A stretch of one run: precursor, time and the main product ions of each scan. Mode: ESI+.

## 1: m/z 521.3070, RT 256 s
407.2988 : 1000;
493.3322 : 873;
229.0949 : 723;
373.2201 : 602;
230.9657 : 512;
149.0320 : 497;
276.1711 : 466;
286.9566 : 466;
346.1206 : 452;
377.1960 : 391;
298.1159 : 376;
439.1561 : 376;
81.9696 : 361;
191.1474 : 361;
477.2206 : 346;
245.1151 : 331;
438.2511 : 331;
147.0253 : 316

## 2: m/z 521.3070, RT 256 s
360.0174 : 1000;
407.3042 : 645;
251.1069 : 618;
282.0500 : 579;
192.1115 : 487;
293.2108 : 474;
122.0604 : 434;
417.1077 : 395;
462.2451 : 381;
139.0623 : 368;
150.0304 : 355;
254.1207 : 342;
358.0372 : 342;
390.1668 : 329;
499.2558 : 329;
155.0047 : 316;
340.0785 : 316;
408.3053 : 316

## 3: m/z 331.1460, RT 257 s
250.0213 : 1000;
121.0462 : 688;
149.0281 : 615;
112.1151 : 542;
250.1121 : 510;
84.0824 : 396;
173.0906 : 375;
204.9830 : 365;
126.0751 : 354;
134.0248 : 354;
312.9934 : 302;
205.0679 : 292;
291.1233 : 292;
114.0940 : 281;
166.1333 : 281;
273.1284 : 281;
189.0067 : 271;
258.9821 : 271

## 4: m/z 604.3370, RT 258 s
133.0902 : 1000;
319.0610 : 184;
476.3171 : 176;
99.0452 : 172;
221.1484 : 161;
381.0796 : 154;
155.0646 : 151;
561.3440 : 151;
382.1022 : 147;
586.2516 : 143;
221.1385 : 136;
349.0662 : 128;
133.0798 : 127;
173.0913 : 117;
592.1769 : 117;
426.0291 : 114;
521.7006 : 106;
263.1694 : 99

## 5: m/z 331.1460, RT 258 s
204.9810 : 1000;
314.1435 : 491;
203.9869 : 333;
189.0284 : 322;
120.0810 : 305;
218.9413 : 282;
112.1142 : 249;
124.1190 : 232;
291.1128 : 209;
274.0239 : 203;
211.0832 : 192;
215.0999 : 186;
187.1556 : 175;
249.9670 : 175;
243.0590 : 147;
314.2056 : 141;
133.0338 : 136;
313.1363 : 136

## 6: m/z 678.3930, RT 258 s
578.3918 : 1000;
609.6161 : 290;
380.9930 : 280;
377.2190 : 242;
443.0617 : 237;
579.4050 : 226;
578.4208 : 220;
660.2447 : 215;
433.1487 : 210;
579.3040 : 188;
600.9795 : 183;
606.4276 : 183;
195.0318 : 177;
610.3251 : 167;
339.1622 : 150;
563.2529 : 134;
219.1307 : 129;
436.2756 : 113

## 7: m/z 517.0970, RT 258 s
413.0717 : 1000;
337.0193 : 216;
414.0700 : 165;
247.0436 : 129;
355.0194 : 86;
189.0081 : 84;
293.0403 : 71;
293.0556 : 71;
284.9549 : 68;
294.0598 : 68;
355.0348 : 63;
338.0261 : 60;
235.0042 : 49;
513.2130 : 48;
247.0549 : 45;
415.0658 : 39;
419.1136 : 39;
431.0793 : 39

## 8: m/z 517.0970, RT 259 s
413.0705 : 1000;
414.1047 : 395;
337.0184 : 384;
205.9977 : 167;
355.0515 : 121;
430.0519 : 121;
335.1422 : 118;
417.2211 : 118;
431.0788 : 112;
456.2169 : 101;
321.3228 : 99;
414.0698 : 99;
457.2141 : 99;
284.1623 : 96;
485.4926 : 96;
421.2908 : 90;
421.0338 : 85;
345.0577 : 82

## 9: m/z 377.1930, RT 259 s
262.1313 : 1000;
257.1553 : 961;
121.0631 : 863;
320.8374 : 804;
83.0897 : 667;
216.1048 : 647;
353.0718 : 647;
209.1716 : 608;
295.1064 : 589;
245.0148 : 568;
263.9601 : 510;
277.1552 : 490;
361.1713 : 490;
175.1136 : 471;
112.1153 : 451;
209.0643 : 451;
114.9897 : 432;
165.0906 : 432

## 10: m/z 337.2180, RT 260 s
255.1717 : 1000;
256.1750 : 317;
173.0941 : 287;
173.0881 : 230;
210.9183 : 209;
100.1168 : 174;
155.0839 : 171;
93.0705 : 167;
303.1017 : 150;
104.0324 : 146;
95.0538 : 129;
163.0948 : 126;
136.1159 : 122;
292.1767 : 122;
261.1293 : 119;
233.0056 : 115;
112.1202 : 108;
123.0786 : 108

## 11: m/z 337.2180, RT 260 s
255.1680 : 1000;
155.0786 : 889;
218.0892 : 341;
139.0840 : 291;
123.0904 : 279;
241.1528 : 252;
168.1373 : 246;
235.1451 : 246;
137.0650 : 224;
173.0882 : 224;
117.0737 : 218;
139.0728 : 218;
208.9734 : 218;
109.0790 : 207;
207.1531 : 207;
164.0036 : 201;
321.1808 : 201;
185.1350 : 190

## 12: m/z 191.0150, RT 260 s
133.0142 : 1000;
133.0220 : 273;
134.0142 : 209;
115.0036 : 167;
116.0061 : 126;
134.9978 : 99;
151.0571 : 91;
114.9954 : 88;
135.0122 : 60;
112.9929 : 53;
122.9696 : 45;
145.1006 : 45;
109.0787 : 38;
68.9764 : 35;
132.9138 : 35;
107.0842 : 34;
146.0574 : 32;
156.0843 : 32

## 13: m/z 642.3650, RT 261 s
642.3719 : 1000;
554.8860 : 128;
348.1355 : 115;
634.4260 : 96;
218.1660 : 86;
315.0718 : 86;
355.2133 : 74;
528.2210 : 62;
598.4360 : 61;
414.1723 : 59;
465.1058 : 59;
314.9509 : 57;
370.1013 : 57;
544.1794 : 56;
580.0972 : 54;
397.2428 : 51;
466.2182 : 51;
355.0754 : 49

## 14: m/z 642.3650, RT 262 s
142.9452 : 1000;
514.7920 : 837;
352.1871 : 612;
592.4135 : 551;
517.2048 : 531;
355.1681 : 510;
576.1470 : 510;
85.0281 : 490;
516.3303 : 490;
555.1813 : 490;
624.2489 : 490;
311.1860 : 469;
408.0109 : 469;
443.2003 : 469;
584.8321 : 469;
583.8514 : 449;
625.3350 : 449;
618.8021 : 429

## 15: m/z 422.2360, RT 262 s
149.0254 : 1000;
340.1749 : 783;
365.1602 : 696;
289.1047 : 646;
363.1842 : 481;
261.1260 : 468;
190.0758 : 456;
263.1243 : 456;
358.7550 : 430;
300.0906 : 405;
173.0918 : 393;
300.2187 : 380;
365.0640 : 367;
192.1035 : 354;
250.0762 : 354;
273.9468 : 354;
366.2204 : 342;
298.1263 : 329

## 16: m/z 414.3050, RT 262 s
100.1114 : 1000;
248.0983 : 738;
265.2226 : 726;
357.0160 : 726;
81.0396 : 704;
265.2435 : 590;
380.9549 : 556;
283.2586 : 454;
306.9711 : 443;
302.1355 : 397;
337.1699 : 397;
344.0914 : 386;
333.1433 : 375;
103.0536 : 363;
98.0979 : 352;
114.0970 : 341;
203.0576 : 341;
349.1740 : 341

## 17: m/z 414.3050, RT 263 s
265.2337 : 1000;
114.0916 : 971;
396.3208 : 760;
362.2127 : 746;
378.3158 : 649;
357.0159 : 647;
168.0002 : 577;
378.2994 : 568;
332.2179 : 464;
401.0170 : 359;
166.1236 : 353;
283.2360 : 349;
69.0740 : 345;
312.1768 : 331;
397.1899 : 317;
397.2368 : 303;
356.2190 : 296;
149.0221 : 282

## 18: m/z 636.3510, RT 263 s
569.3290 : 1000;
427.2315 : 526;
428.4209 : 505;
347.2366 : 445;
194.0851 : 414;
402.1951 : 394;
414.1246 : 374;
435.0471 : 344;
545.0421 : 344;
535.6173 : 323;
531.1279 : 293;
570.3249 : 293;
619.3807 : 273;
373.0906 : 263;
370.1917 : 253;
315.1708 : 243;
412.9590 : 243;
466.3242 : 243

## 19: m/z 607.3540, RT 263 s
526.8071 : 1000;
443.1838 : 955;
493.3558 : 818;
89.0634 : 773;
589.3705 : 773;
297.2112 : 727;
205.0403 : 704;
343.1882 : 682;
318.1313 : 659;
549.2396 : 659;
180.0402 : 637;
405.2186 : 637;
167.0655 : 613;
339.1930 : 613;
502.7573 : 613;
343.1096 : 591;
333.7584 : 568;
497.2068 : 568

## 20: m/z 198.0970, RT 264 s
182.0989 : 1000;
116.9799 : 855;
196.1252 : 767;
171.1070 : 610;
91.0529 : 534;
72.9883 : 473;
158.0953 : 391;
183.1068 : 308;
159.1105 : 301;
116.9855 : 288;
84.0467 : 274;
141.0618 : 247;
97.0888 : 233;
67.9385 : 226;
152.0570 : 226;
155.0770 : 212;
138.9701 : 199;
120.9593 : 192

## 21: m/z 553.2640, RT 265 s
311.1815 : 1000;
159.0849 : 729;
459.7558 : 661;
513.0617 : 576;
279.0917 : 525;
338.2246 : 508;
457.2314 : 508;
131.0571 : 492;
187.1400 : 492;
410.2983 : 492;
382.1225 : 475;
254.1579 : 441;
261.1465 : 441;
339.1801 : 441;
259.1290 : 424;
263.0234 : 424;
321.9428 : 424;
385.1059 : 424

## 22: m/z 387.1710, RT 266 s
217.1048 : 1000;
217.1142 : 665;
159.0770 : 522;
233.0748 : 522;
298.1151 : 391;
329.1621 : 373;
227.0725 : 356;
262.1515 : 354;
137.0977 : 323;
166.0129 : 292;
217.0920 : 267;
306.1305 : 224;
227.0196 : 199;
225.1206 : 193;
323.1952 : 186;
209.0533 : 180;
241.0230 : 180;
329.1474 : 180

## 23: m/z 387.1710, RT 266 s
217.1014 : 1000;
305.1669 : 491;
314.2379 : 358;
217.1179 : 318;
180.1088 : 289;
371.1743 : 283;
232.1537 : 277;
235.1330 : 231;
199.0869 : 226;
141.0548 : 220;
137.0618 : 214;
281.1273 : 214;
124.1095 : 197;
252.1665 : 197;
159.0591 : 168;
276.1618 : 162;
278.0950 : 162;
199.0952 : 159

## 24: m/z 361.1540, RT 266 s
303.1877 : 1000;
303.1721 : 994;
235.1507 : 290;
304.1828 : 198;
247.1588 : 189;
273.1605 : 155;
262.1609 : 152;
285.1718 : 143;
197.1384 : 134;
278.8506 : 134;
280.1518 : 134;
302.2210 : 119;
321.1268 : 119;
212.9666 : 116;
301.1519 : 116;
325.0804 : 113;
195.1367 : 110;
117.0619 : 104

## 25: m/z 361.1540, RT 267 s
303.1836 : 1000;
303.1703 : 347;
303.1937 : 311;
303.1543 : 295;
262.1526 : 199;
111.0081 : 180;
114.0934 : 168;
262.0617 : 153;
324.2682 : 153;
280.1511 : 150;
106.0714 : 143;
289.1617 : 143;
174.0999 : 125;
245.1347 : 110;
321.1415 : 110;
258.0591 : 108;
304.1809 : 95;
279.1556 : 93

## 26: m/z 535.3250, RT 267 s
403.7164 : 1000;
461.8169 : 654;
311.1803 : 502;
411.1779 : 486;
137.0400 : 346;
532.2441 : 346;
289.1807 : 309;
412.2332 : 309;
466.2352 : 290;
394.2578 : 262;
517.0886 : 252;
528.6331 : 252;
283.1542 : 243;
500.1750 : 234;
337.9832 : 224;
224.1074 : 215;
347.1116 : 215;
407.7907 : 215

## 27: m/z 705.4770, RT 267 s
607.1686 : 1000;
325.0804 : 330;
694.0369 : 330;
433.1977 : 307;
563.1558 : 307;
661.7265 : 291;
647.1737 : 259;
623.1992 : 244;
683.3524 : 236;
452.0388 : 220;
633.2915 : 220;
526.2993 : 212;
608.1828 : 212;
544.6476 : 204;
381.9902 : 196;
449.9456 : 196;
643.2939 : 196;
261.0180 : 189

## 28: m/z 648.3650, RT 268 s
631.3391 : 1000;
262.1422 : 728;
576.3241 : 714;
606.1754 : 684;
375.1303 : 597;
236.8714 : 583;
471.4007 : 583;
349.1867 : 568;
308.1611 : 553;
481.7313 : 510;
640.8987 : 510;
563.7375 : 480;
631.3622 : 437;
261.1339 : 422;
568.6885 : 408;
625.5319 : 408;
305.1639 : 379;
400.9630 : 364

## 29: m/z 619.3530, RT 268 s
522.2661 : 1000;
520.3751 : 533;
608.6489 : 442;
558.2359 : 416;
558.2648 : 416;
435.8000 : 338;
527.1342 : 325;
112.1143 : 312;
498.7541 : 312;
583.2778 : 312;
86.0940 : 299;
305.1522 : 299;
450.1255 : 299;
570.6790 : 299;
561.2264 : 273;
126.1249 : 260;
389.1935 : 260;
419.2080 : 260

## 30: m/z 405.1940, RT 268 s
226.1976 : 1000;
383.9300 : 684;
133.1021 : 513;
100.0719 : 474;
144.0481 : 434;
276.1316 : 421;
220.1856 : 408;
365.2066 : 408;
99.0802 : 382;
127.0795 : 382;
264.1484 : 382;
322.1924 : 382;
183.1082 : 342;
212.1511 : 329;
271.1330 : 329;
365.2272 : 329;
366.1827 : 329;
362.2401 : 316

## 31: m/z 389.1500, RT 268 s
331.1791 : 1000;
300.1074 : 963;
227.0378 : 889;
307.0688 : 759;
301.1700 : 685;
238.1478 : 630;
250.1116 : 630;
112.1113 : 611;
114.0979 : 611;
308.2044 : 574;
278.1564 : 519;
346.1510 : 519;
375.1081 : 519;
328.1441 : 463;
201.0096 : 444;
211.9810 : 444;
318.2476 : 444;
196.1100 : 407

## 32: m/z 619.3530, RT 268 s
603.3370 : 1000;
376.2480 : 947;
452.1044 : 894;
295.0515 : 868;
528.6122 : 789;
555.5943 : 789;
378.2325 : 763;
568.2649 : 763;
339.7842 : 737;
383.0486 : 737;
153.0768 : 711;
153.1121 : 684;
430.0937 : 684;
439.1191 : 684;
291.0356 : 631;
434.2205 : 631;
475.4800 : 631;
506.4915 : 631

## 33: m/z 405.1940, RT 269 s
228.1740 : 1000;
242.0882 : 1000;
250.0921 : 745;
274.9776 : 725;
325.1839 : 686;
273.0171 : 608;
80.0506 : 588;
298.0982 : 588;
341.2445 : 588;
220.1906 : 569;
327.1884 : 549;
247.1603 : 529;
348.2350 : 528;
120.0807 : 512;
242.0597 : 510;
303.1461 : 490;
277.0463 : 471;
360.2214 : 471

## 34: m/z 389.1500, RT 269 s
331.1687 : 1000;
141.0589 : 646;
261.1580 : 584;
279.0789 : 497;
209.0907 : 485;
307.1252 : 485;
389.1462 : 485;
269.0317 : 447;
354.2466 : 447;
296.2336 : 410;
193.0983 : 398;
308.1220 : 398;
309.2061 : 398;
249.1086 : 373;
331.1383 : 373;
259.1658 : 348;
273.0946 : 335;
272.1511 : 323

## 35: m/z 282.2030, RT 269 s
264.2321 : 1000;
264.2462 : 273;
153.0472 : 214;
80.0514 : 204;
264.1748 : 191;
96.0905 : 165;
221.0946 : 165;
97.0793 : 141;
210.1286 : 135;
108.0530 : 122;
124.1163 : 122;
189.0832 : 122;
246.2133 : 118;
123.1213 : 112;
225.0189 : 109;
247.1723 : 109;
125.0933 : 108;
139.0801 : 102

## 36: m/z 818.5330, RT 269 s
818.5335 : 1000;
779.3730 : 109;
786.3195 : 103;
693.2911 : 75;
630.7972 : 70;
755.6968 : 67;
776.4525 : 61;
560.8061 : 60;
728.1943 : 49;
568.9558 : 46;
409.0266 : 44;
650.9908 : 44;
809.2537 : 44;
742.6906 : 42;
328.2509 : 40;
733.1691 : 40;
688.2429 : 39;
697.6344 : 39

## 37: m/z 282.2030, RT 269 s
264.2319 : 1000;
265.2304 : 180;
182.1598 : 175;
260.9793 : 136;
193.1697 : 131;
96.0853 : 120;
143.0265 : 120;
91.0549 : 112;
173.1620 : 106;
146.0186 : 98;
121.1079 : 96;
124.1124 : 90;
237.0832 : 90;
165.0883 : 85;
189.1664 : 85;
201.0404 : 85;
141.0253 : 79;
200.0958 : 76

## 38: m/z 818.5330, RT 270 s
818.5389 : 1000;
764.7211 : 79;
284.1162 : 72;
694.1484 : 49;
533.9044 : 45;
773.1281 : 42;
681.1549 : 37;
639.7689 : 32;
219.0790 : 30;
450.1385 : 30;
739.3117 : 30;
376.2207 : 28;
566.4443 : 28;
702.0990 : 28;
618.4282 : 27;
724.8500 : 27;
751.0333 : 27;
774.2665 : 27

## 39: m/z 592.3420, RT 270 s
133.0879 : 1000;
399.8731 : 221;
177.1140 : 191;
265.1605 : 191;
351.9811 : 181;
375.6506 : 181;
570.3293 : 177;
386.2559 : 172;
134.0858 : 142;
473.2427 : 142;
99.0464 : 137;
542.9245 : 137;
388.0750 : 132;
443.0905 : 132;
479.1997 : 132;
311.1830 : 118;
348.2094 : 118;
533.2729 : 118

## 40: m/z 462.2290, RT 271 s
196.1745 : 1000;
462.2302 : 970;
140.0699 : 944;
202.1161 : 793;
326.1492 : 774;
209.1449 : 755;
422.7781 : 698;
245.1081 : 679;
301.0805 : 679;
176.0790 : 623;
389.3218 : 623;
384.2698 : 585;
401.1936 : 528;
333.2616 : 491;
163.0784 : 472;
398.2474 : 472;
262.1531 : 453;
331.1579 : 453

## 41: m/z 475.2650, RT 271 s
263.1470 : 1000;
202.1250 : 902;
289.1686 : 823;
126.0598 : 745;
228.9603 : 745;
107.0451 : 706;
235.0715 : 666;
365.1663 : 568;
433.2396 : 549;
225.0517 : 529;
152.0397 : 510;
453.3308 : 510;
332.7484 : 490;
152.0470 : 476;
280.1618 : 470;
330.1899 : 470;
355.7779 : 470;
369.3470 : 470

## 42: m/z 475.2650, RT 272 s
399.2477 : 1000;
224.1355 : 800;
86.0985 : 687;
351.9805 : 625;
112.1088 : 475;
321.2290 : 450;
229.0849 : 437;
315.2001 : 413;
247.1496 : 362;
250.1085 : 350;
366.7531 : 350;
100.0878 : 338;
194.2378 : 338;
227.0666 : 338;
342.0791 : 338;
348.0918 : 338;
184.0621 : 312;
210.1651 : 312

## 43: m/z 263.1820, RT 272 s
163.1259 : 1000;
81.0449 : 145;
181.1392 : 129;
96.0288 : 71;
131.0843 : 64;
181.1286 : 53;
164.1302 : 49;
169.1112 : 43;
83.0871 : 41;
83.0937 : 41;
249.1324 : 39;
81.0506 : 39;
246.1873 : 37;
182.0077 : 28;
161.0307 : 27;
129.0017 : 27;
147.0778 : 27;
235.1104 : 27

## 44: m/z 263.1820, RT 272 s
163.1237 : 1000;
81.0455 : 311;
164.1263 : 127;
181.1353 : 125;
164.8852 : 60;
131.0567 : 58;
83.0869 : 54;
176.1150 : 46;
124.0846 : 44;
181.1258 : 34;
96.0675 : 33;
171.0405 : 31;
82.0445 : 30;
108.0424 : 30;
246.1883 : 30;
114.0903 : 29;
157.0640 : 29;
223.0437 : 29

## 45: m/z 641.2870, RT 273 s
641.2958 : 1000;
630.2586 : 81;
605.3080 : 39;
369.2299 : 38;
333.0985 : 34;
630.2166 : 31;
517.7745 : 28;
614.7597 : 27;
412.2297 : 24;
552.1468 : 24;
598.1691 : 24;
504.5449 : 21;
605.4006 : 20;
187.1255 : 19;
538.2659 : 19;
594.2101 : 19;
409.1897 : 19;
523.5135 : 19

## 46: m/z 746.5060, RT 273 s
746.5169 : 1000;
565.7180 : 24;
627.1030 : 24;
702.6095 : 24;
732.0516 : 22;
730.3756 : 20;
490.1553 : 19;
631.3151 : 19;
647.3707 : 18;
665.9952 : 18;
679.6182 : 18;
590.6770 : 17;
662.0173 : 17;
379.0600 : 17;
440.1291 : 17;
685.2974 : 17;
689.1772 : 17;
617.4286 : 16

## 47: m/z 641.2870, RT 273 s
560.2786 : 1000;
415.9785 : 586;
423.0307 : 552;
600.9353 : 535;
457.1173 : 517;
623.4337 : 517;
505.2561 : 500;
351.1886 : 483;
434.6540 : 483;
317.0399 : 448;
412.0578 : 431;
629.6464 : 431;
239.0815 : 414;
459.6832 : 414;
513.3551 : 414;
559.9716 : 414;
155.1087 : 397;
258.1978 : 397

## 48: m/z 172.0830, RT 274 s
156.0819 : 1000;
89.9396 : 314;
157.0878 : 284;
129.0589 : 162;
71.9286 : 103;
115.0599 : 75;
158.0914 : 64;
112.9583 : 47;
112.9660 : 45;
155.0783 : 37;
158.1025 : 35;
120.1621 : 34;
111.9938 : 33;
129.0664 : 33;
127.0538 : 31;
130.0804 : 31;
156.0452 : 31;
113.9632 : 30

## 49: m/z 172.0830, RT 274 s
156.0818 : 1000;
157.0888 : 744;
155.0777 : 107;
129.0616 : 105;
89.9370 : 99;
71.9333 : 91;
142.0807 : 79;
93.0250 : 76;
130.0631 : 74;
128.0413 : 68;
70.0082 : 67;
113.9624 : 57;
93.9920 : 55;
79.0002 : 50;
160.9281 : 44;
88.0111 : 43;
170.0966 : 43;
91.0548 : 41

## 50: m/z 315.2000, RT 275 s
114.0921 : 1000;
215.8739 : 139;
193.1261 : 130;
152.1054 : 113;
133.0632 : 106;
181.0318 : 96;
198.1539 : 96;
138.1333 : 94;
186.1193 : 86;
138.1794 : 82;
201.1492 : 79;
201.1151 : 77;
227.0941 : 74;
132.1092 : 72;
259.1671 : 72;
134.0635 : 70;
169.0309 : 70;
197.1622 : 67

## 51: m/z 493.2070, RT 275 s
114.1010 : 1000;
292.1601 : 908;
110.0753 : 834;
331.0848 : 759;
435.2235 : 685;
408.2040 : 659;
466.2951 : 648;
186.9295 : 630;
146.0613 : 593;
145.0726 : 574;
376.1474 : 537;
282.1233 : 518;
126.0884 : 482;
179.0760 : 482;
362.1278 : 482;
374.0273 : 463;
408.1895 : 463;
69.0509 : 445

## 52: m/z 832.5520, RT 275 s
832.5536 : 1000;
655.5719 : 53;
371.2343 : 39;
594.0691 : 34;
679.2322 : 33;
768.4889 : 27;
452.0688 : 24;
232.0700 : 22;
782.7044 : 22;
586.7838 : 21;
797.3842 : 21;
685.2729 : 20;
703.1151 : 20;
747.7024 : 20;
675.3071 : 19;
792.9689 : 19;
819.0579 : 19;
147.0632 : 18

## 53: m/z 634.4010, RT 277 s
357.2937 : 1000;
237.1166 : 808;
543.1306 : 766;
574.9407 : 766;
472.2343 : 702;
387.0870 : 681;
390.1038 : 659;
351.1782 : 638;
576.0877 : 638;
626.7239 : 638;
505.1118 : 574;
545.5841 : 574;
84.0790 : 553;
534.7318 : 532;
612.2645 : 532;
467.1884 : 510;
617.4415 : 510;
622.3401 : 510

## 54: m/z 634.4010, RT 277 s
634.3953 : 1000;
538.2235 : 121;
421.7463 : 95;
553.0029 : 86;
445.1846 : 74;
558.2164 : 70;
263.1376 : 68;
506.3680 : 67;
312.1909 : 65;
531.7110 : 63;
249.0072 : 60;
407.1073 : 58;
574.1915 : 54;
483.2901 : 47;
511.9511 : 47;
383.0985 : 46;
504.0303 : 46;
366.0480 : 44

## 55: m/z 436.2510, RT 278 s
436.2572 : 1000;
347.0627 : 860;
344.2214 : 797;
140.0736 : 719;
307.6865 : 719;
256.0723 : 641;
337.1966 : 641;
349.0104 : 578;
83.0551 : 516;
297.1639 : 516;
307.1739 : 516;
313.0485 : 516;
289.1410 : 469;
395.1578 : 469;
112.1138 : 453;
419.2264 : 453;
184.0856 : 438;
225.9186 : 438

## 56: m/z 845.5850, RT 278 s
845.5836 : 1000;
694.2289 : 60;
713.7985 : 41;
713.6320 : 35;
828.2057 : 30;
829.4942 : 29;
823.7194 : 28;
466.6770 : 27;
823.0139 : 25;
663.1827 : 24;
839.2878 : 23;
557.2011 : 22;
743.9202 : 22;
671.9142 : 21;
709.1721 : 20;
828.5579 : 19;
353.1557 : 18;
427.3438 : 18

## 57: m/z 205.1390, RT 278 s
123.0971 : 1000;
123.0889 : 891;
124.0977 : 276;
81.0408 : 109;
95.0573 : 65;
104.9642 : 37;
107.0794 : 32;
134.0974 : 32;
167.0715 : 32;
79.0140 : 30;
103.0626 : 29;
109.0473 : 29;
79.0572 : 28;
118.0635 : 28;
130.0660 : 28;
163.0374 : 28;
147.0750 : 26;
157.0341 : 26

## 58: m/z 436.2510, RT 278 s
234.0904 : 1000;
268.1767 : 494;
359.2424 : 390;
171.1606 : 377;
354.1934 : 364;
297.1412 : 351;
320.2182 : 325;
321.1033 : 325;
326.1738 : 325;
355.1897 : 325;
131.1182 : 312;
221.0909 : 312;
294.1739 : 312;
359.9763 : 312;
378.1271 : 312;
306.1597 : 299;
127.0812 : 294;
241.0456 : 286

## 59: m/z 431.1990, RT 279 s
261.1316 : 1000;
208.1351 : 225;
114.0949 : 197;
254.1331 : 181;
315.1562 : 177;
114.0888 : 164;
414.2061 : 161;
221.1332 : 157;
414.2578 : 157;
387.1231 : 153;
245.1656 : 137;
255.0226 : 133;
126.0491 : 128;
349.9707 : 128;
391.0979 : 124;
417.2693 : 120;
153.0663 : 116;
243.1185 : 116

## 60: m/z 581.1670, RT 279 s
305.1093 : 1000;
532.3639 : 783;
314.2464 : 587;
360.2253 : 413;
293.1458 : 402;
231.0777 : 359;
276.1219 : 359;
237.1229 : 337;
564.1672 : 337;
520.3116 : 315;
369.2094 : 294;
347.1457 : 283;
291.1833 : 272;
355.0677 : 272;
522.3059 : 272;
399.2106 : 261;
419.1148 : 261;
479.1647 : 261

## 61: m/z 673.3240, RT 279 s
673.3241 : 1000;
514.2984 : 212;
521.6758 : 201;
432.6674 : 109;
355.1948 : 106;
531.7289 : 106;
458.2975 : 95;
611.8419 : 84;
613.3310 : 75;
301.1978 : 73;
436.2101 : 73;
258.9131 : 70;
592.2223 : 70;
351.2177 : 67;
403.1600 : 64;
464.0825 : 64;
493.1547 : 64;
365.2117 : 61

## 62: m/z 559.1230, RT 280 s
559.1237 : 1000;
274.9489 : 790;
448.2706 : 551;
501.2440 : 533;
187.0961 : 340;
381.0142 : 322;
253.1408 : 303;
271.0917 : 303;
537.9559 : 294;
435.7547 : 276;
181.0752 : 266;
251.2168 : 239;
305.0923 : 239;
397.4562 : 239;
461.2731 : 239;
449.3158 : 230;
461.1701 : 230;
331.0471 : 220

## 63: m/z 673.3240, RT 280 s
620.3173 : 1000;
122.0982 : 327;
531.9308 : 327;
515.3476 : 319;
114.0856 : 248;
423.2616 : 239;
582.1275 : 221;
656.2252 : 212;
301.1328 : 204;
454.1822 : 204;
425.1751 : 195;
655.8693 : 195;
305.1032 : 186;
664.8403 : 186;
207.1100 : 177;
328.8683 : 177;
338.2010 : 177;
516.5202 : 177

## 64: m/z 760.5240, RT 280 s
760.5343 : 1000;
738.9074 : 59;
151.0405 : 29;
742.1774 : 24;
336.1158 : 22;
604.0109 : 22;
607.1990 : 22;
473.1057 : 21;
692.7625 : 20;
709.0756 : 20;
742.9219 : 20;
222.1534 : 18;
685.2238 : 18;
758.3561 : 18;
116.0741 : 17;
674.7039 : 17;
710.5244 : 17;
718.1198 : 17

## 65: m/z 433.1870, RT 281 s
392.7708 : 1000;
416.3150 : 861;
332.1318 : 658;
313.1009 : 633;
112.1185 : 557;
242.1617 : 532;
307.1908 : 519;
123.0164 : 506;
375.1980 : 494;
120.0968 : 481;
173.1805 : 468;
390.0511 : 405;
261.1501 : 380;
403.7301 : 367;
311.8307 : 354;
345.1774 : 354;
375.1636 : 342;
280.9907 : 329

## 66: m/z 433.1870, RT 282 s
306.2021 : 1000;
160.0767 : 707;
114.0939 : 536;
322.2522 : 451;
231.1006 : 415;
134.0939 : 402;
179.1094 : 402;
347.1132 : 402;
129.0748 : 378;
218.9601 : 378;
375.1708 : 378;
235.0068 : 366;
70.0592 : 354;
185.1052 : 354;
226.1870 : 341;
333.2152 : 341;
376.2635 : 341;
358.1609 : 329

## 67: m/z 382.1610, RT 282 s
302.1831 : 1000;
300.1325 : 742;
114.0931 : 719;
121.0712 : 573;
112.1127 : 528;
195.1566 : 506;
254.8740 : 506;
219.1004 : 483;
349.2445 : 461;
181.0865 : 405;
165.1499 : 371;
167.1014 : 371;
376.0289 : 348;
139.0826 : 337;
297.1715 : 337;
235.0932 : 315;
351.1793 : 315;
123.0795 : 303

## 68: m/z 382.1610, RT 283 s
301.0380 : 1000;
341.1331 : 812;
300.1241 : 766;
220.9512 : 750;
177.0966 : 703;
277.0978 : 672;
321.1295 : 672;
159.0464 : 640;
161.0016 : 547;
251.9513 : 531;
373.7220 : 531;
189.1334 : 484;
220.1546 : 453;
346.2752 : 438;
91.0504 : 422;
204.1434 : 422;
241.1321 : 422;
249.1144 : 422

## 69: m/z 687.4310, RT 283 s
623.1621 : 1000;
626.1165 : 938;
473.0894 : 800;
555.3856 : 550;
451.2545 : 512;
614.8495 : 400;
600.6191 : 350;
403.1285 : 325;
474.7282 : 325;
683.5909 : 325;
408.0094 : 312;
509.1468 : 312;
656.8102 : 300;
474.1864 : 287;
639.2533 : 287;
656.7860 : 287;
500.2235 : 275;
601.8405 : 275

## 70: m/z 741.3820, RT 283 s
741.3847 : 1000;
500.0831 : 37;
569.7443 : 33;
420.6546 : 27;
683.3818 : 27;
423.6917 : 25;
685.8483 : 21;
453.4176 : 20;
603.3654 : 20;
725.1689 : 20;
618.3008 : 19;
582.0888 : 17;
586.5479 : 17;
688.7045 : 17;
425.4261 : 16;
726.1692 : 16;
583.5921 : 16;
495.1894 : 15

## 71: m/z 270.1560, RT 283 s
213.1506 : 1000;
212.1465 : 521;
213.1611 : 470;
114.0939 : 178;
96.0842 : 158;
112.1125 : 119;
256.1273 : 89;
175.0726 : 86;
200.1553 : 86;
110.0692 : 83;
161.0989 : 81;
214.1617 : 79;
109.0996 : 77;
155.0075 : 77;
257.9600 : 77;
127.0367 : 74;
81.0742 : 71;
200.1005 : 71

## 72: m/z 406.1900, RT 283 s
365.1915 : 1000;
366.1924 : 202;
371.2534 : 173;
346.2744 : 134;
245.1148 : 128;
247.1911 : 110;
282.9805 : 107;
115.0423 : 101;
366.2083 : 101;
365.1353 : 95;
186.0892 : 92;
348.2140 : 92;
188.1036 : 89;
229.0456 : 89;
275.0757 : 89;
371.1642 : 89;
230.0696 : 83;
371.2402 : 83

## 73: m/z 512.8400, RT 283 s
466.1654 : 1000;
440.7778 : 786;
434.7782 : 571;
351.0899 : 548;
125.0732 : 429;
175.9585 : 405;
409.2392 : 393;
503.8280 : 357;
251.1524 : 333;
447.7092 : 322;
451.1726 : 322;
479.2527 : 322;
151.1186 : 309;
403.1118 : 309;
145.0986 : 298;
294.0208 : 298;
371.1639 : 298;
477.3297 : 298

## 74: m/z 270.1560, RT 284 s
213.1478 : 1000;
212.1461 : 765;
198.1260 : 229;
113.9867 : 163;
167.0432 : 134;
114.0896 : 131;
212.1559 : 128;
109.1064 : 126;
91.0439 : 104;
138.0942 : 96;
112.1114 : 88;
171.0893 : 86;
101.1135 : 80;
242.1488 : 80;
119.0919 : 75;
254.1499 : 75;
198.1139 : 70;
235.0244 : 70

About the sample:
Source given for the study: cover crops
Preparation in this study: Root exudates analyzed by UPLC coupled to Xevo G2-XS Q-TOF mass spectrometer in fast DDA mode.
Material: root exudate
Dataset: CoverCrop RootExudates LCMS/MS DDA
